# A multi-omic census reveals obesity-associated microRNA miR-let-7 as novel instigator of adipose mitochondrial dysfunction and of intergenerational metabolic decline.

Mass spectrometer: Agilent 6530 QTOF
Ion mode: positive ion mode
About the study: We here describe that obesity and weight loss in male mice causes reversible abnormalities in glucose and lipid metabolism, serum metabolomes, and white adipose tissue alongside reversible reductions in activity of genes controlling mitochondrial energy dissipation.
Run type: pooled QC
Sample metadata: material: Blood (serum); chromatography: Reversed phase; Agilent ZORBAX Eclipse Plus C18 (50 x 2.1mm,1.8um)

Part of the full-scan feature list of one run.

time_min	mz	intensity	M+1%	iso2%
6.72	381.259	2.3e3	-	-
6.72	331.198	9.8e2	-	-
6.72	397.231	9.1e2	-	-
6.73	393.244	1.6e3	-	-
6.73	482.329	9.3e2	-	-
6.73	1034.743	1.7e3	63	-
6.73	395.255	1.4e3	-	-
6.74	114.067	2.1e3	-	-
6.74	303.239	1.1e3	-	-
6.74	281.247	9.4e2	-	-
6.74	566.322	4.9e3	33	-
6.74	285.207	2.0e3	-	-
6.74	567.321	1.8e3	-	-
6.74	147.077	1.0e3	-	-
6.75	323.166	2.1e3	-	-
6.75	399.357	1.4e3	-	-
6.75	443.305	1.0e3	-	-
6.75	335.219	9.8e2	-	-
6.76	746.440	1.1e3	-	-
6.76	302.234	5.5e3	-	-
6.76	422.328	1.0e3	-	-
6.77	118.086	1.1e3	-	-
6.77	281.174	9.8e2	-	-
6.77	355.264	9.2e2	-	-
6.77	610.310	1.8e3	-	-
6.77	558.298	1.6e3	-	-
6.77	358.259	1.3e3	-	-
6.77	395.259	1.2e3	-	-
6.77	351.213	1.1e3	-	-
6.78	363.215	3.3e3	-	-
6.78	357.276	1.2e3	-	-
6.79	227.125	2.1e3	-	-
6.79	486.191	9.3e2	-	-
6.79	147.080	9.0e2	-	-
6.79	281.250	8.8e2	-	-
6.79	263.079	8.7e2	-	-
6.79	382.441	2.7e3	-	-
6.79	341.393	1.1e3	-	-
6.79	481.241	9.4e2	-	-
6.80	386.397	1.3e3	-	-
6.80	417.297	9.7e2	-	-
6.81	209.154	3.3e3	-	-
6.81	226.951	1.0e3	-	-
6.82	275.165	2.0e3	-	-
6.82	122.093	1.8e3	-	-
6.82	182.192	1.1e3	-	-
6.82	899.441	8.8e2	-	-
6.83	411.253	8.8e2	-	-
6.84	352.339	1.5e3	-	-
6.84	217.106	1.4e3	-	-
6.84	275.167	2.0e3	25	-
6.84	486.198	9.5e2	-	-
6.85	100.156	1.7e3	-	-
6.85	458.279	1.4e3	-	-
6.85	122.091	1.7e3	-	-
6.85	455.311	9.2e2	-	-
6.86	443.299	1.2e3	-	-
6.86	521.337	1.2e3	-	-
6.87	60.046	2.8e3	-	-
6.87	114.067	1.9e3	-	-
6.87	243.134	8.7e2	-	-
6.87	195.126	8.3e2	-	-
6.89	200.202	4.8e3	-	-
6.89	804.484	1.3e3	46	-
6.89	100.184	9.6e2	-	-
6.89	405.295	8.4e2	-	-
6.89	103.131	1.0e3	-	-
6.89	387.267	9.5e2	-	-
6.89	922.543	9.4e2	60	-
6.89	321.221	8.8e2	-	-
6.89	116.107	8.4e2	-	-
6.90	319.224	1.5e3	-	-
6.90	182.189	1.2e3	-	-
6.90	228.269	2.9e3	21	-
6.91	327.079	3.1e3	-	-
6.92	101.075	5.4e3	-	-
6.92	319.226	1.5e3	-	-
6.92	458.275	1.1e3	-	-
6.92	393.247	1.9e3	-	-
6.92	261.135	1.0e3	-	-
6.92	186.980	9.3e2	-	-
6.92	327.201	9.0e2	-	-
6.93	124.087	1.3e3	-	-
6.93	353.245	8.5e2	-	-
6.93	417.297	1.4e3	37	-
6.93	422.322	8.6e2	-	-
6.93	257.301	8.4e2	-	-
6.94	263.076	8.6e2	-	-
6.94	136.054	8.5e2	-	-
6.94	518.323	3.5e3	-	-
6.94	455.307	1.5e3	-	-
6.95	457.274	2.9e3	-	-
6.96	497.342	2.2e3	30	-
6.96	501.163	1.2e3	-	-
6.96	145.079	1.8e3	-	-
6.96	434.334	1.7e3	-	-
6.96	276.227	1.3e3	-	-
6.96	297.242	1.2e3	-	-
6.97	452.515	2.7e3	48	-
6.97	393.251	1.0e3	-	-
6.98	452.519	2.9e3	46	-
6.98	501.169	1.1e3	-	-
6.98	325.227	3.5e3	23	-
6.98	493.148	3.0e3	31	-
6.98	366.239	2.5e3	-	-
6.98	555.321	2.4e3	-	-
6.98	387.219	2.2e3	-	-
6.98	59.061	1.8e3	-	-
6.99	312.232	4.5e3	-	-
6.99	367.241	1.3e3	-	-
6.99	261.130	9.2e2	-	-
7.00	340.355	1.7e3	-	-
7.00	90.508	1.6e3	-	-
7.00	546.352	1.3e3	-	-
7.00	238.181	8.4e2	-	-
7.01	546.361	1.4e3	45	-
7.01	221.153	1.3e3	-	-
7.01	414.433	1.2e3	-	-
7.01	455.298	1.0e3	-	-
7.02	458.278	1.1e3	-	-
7.03	862.524	1.4e3	52	37
7.03	106.086	1.0e3	-	-
7.04	319.222	1.1e3	-	-
7.04	261.135	9.6e2	-	-
7.04	414.427	9.5e2	-	-
7.04	276.167	8.3e2	-	-
7.04	391.281	9.9e2	-	-
7.05	145.078	1.7e3	-	-
7.05	158.964	1.2e3	-	-
7.07	417.293	1.6e3	-	-
7.07	261.132	8.7e2	-	-
7.07	337.230	1.1e3	-	-
7.07	329.204	8.9e2	-	-
7.08	480.233	1.6e3	-	-
7.08	396.331	1.3e3	-	-
7.09	313.237	4.3e3	-	-
7.09	357.262	3.0e3	28	-
7.09	308.280	2.9e3	-	-
7.09	352.315	2.7e3	-	-
7.09	291.254	2.1e3	-	-
7.09	340.359	1.7e3	-	-
7.09	443.304	1.6e3	-	-
7.09	401.286	1.1e3	-	-
7.09	314.248	9.1e2	-	-
7.09	722.507	9.0e2	52	-
7.09	178.121	8.7e2	-	-
7.09	184.986	2.5e3	-	-
7.09	480.239	1.6e3	-	-
7.10	392.173	1.3e3	-	-
7.11	899.442	1.1e3	-	-
7.11	304.299	8.6e2	-	-
7.11	217.105	1.6e3	-	-
7.11	342.372	1.4e3	-	-
7.11	422.326	1.3e3	-	-
7.11	274.274	8.8e2	-	-
7.12	586.311	2.6e3	36	-
7.12	105.110	1.8e3	-	-
7.12	534.295	1.3e3	-	-
7.12	145.080	1.8e3	-	-
7.13	227.126	2.0e3	-	-
7.13	178.123	1.1e3	-	-
7.13	186.981	9.7e2	-	-
7.14	195.124	9.3e2	-	-
7.14	417.298	1.6e3	-	-
7.14	257.305	8.6e2	-	-
7.15	365.137	2.2e3	-	-
7.15	351.198	1.1e3	-	-
7.15	654.296	9.1e2	58	-
7.16	335.220	5.3e3	-	-
7.16	330.264	2.7e3	-	-
7.16	258.245	9.6e2	-	-
7.16	261.131	1.3e3	-	-
7.16	258.241	1.2e3	-	-
7.17	313.234	2.4e3	-	-
7.17	100.156	1.6e3	-	-
7.17	522.351	1.3e3	42	-
7.17	308.280	1.1e3	-	-
7.17	329.201	9.1e2	-	-
7.17	501.168	8.8e2	-	-
7.18	352.319	1.6e3	-	-
7.18	831.415	1.6e3	43	-
7.19	406.204	1.7e3	-	-
7.19	182.188	1.1e3	-	-
7.19	920.567	1.1e3	58	49
7.19	341.278	8.8e2	-	-
7.19	1038.630	8.4e2	-	-
7.20	422.323	1.3e3	-	-
7.20	455.308	9.7e2	-	-
7.20	576.409	9.3e2	-	-
7.20	158.153	1.1e3	-	-
7.21	528.409	1.0e3	-	-
7.21	257.302	9.0e2	-	-
7.21	319.223	8.6e2	-	-
7.22	128.150	9.4e2	-	-
7.22	488.360	9.2e2	-	-
7.22	64.082	9.1e2	-	-
7.23	445.316	1.4e3	-	-
7.23	484.386	1.4e3	-	-
7.23	444.328	1.0e3	-	-
7.23	440.358	2.8e3	-	-
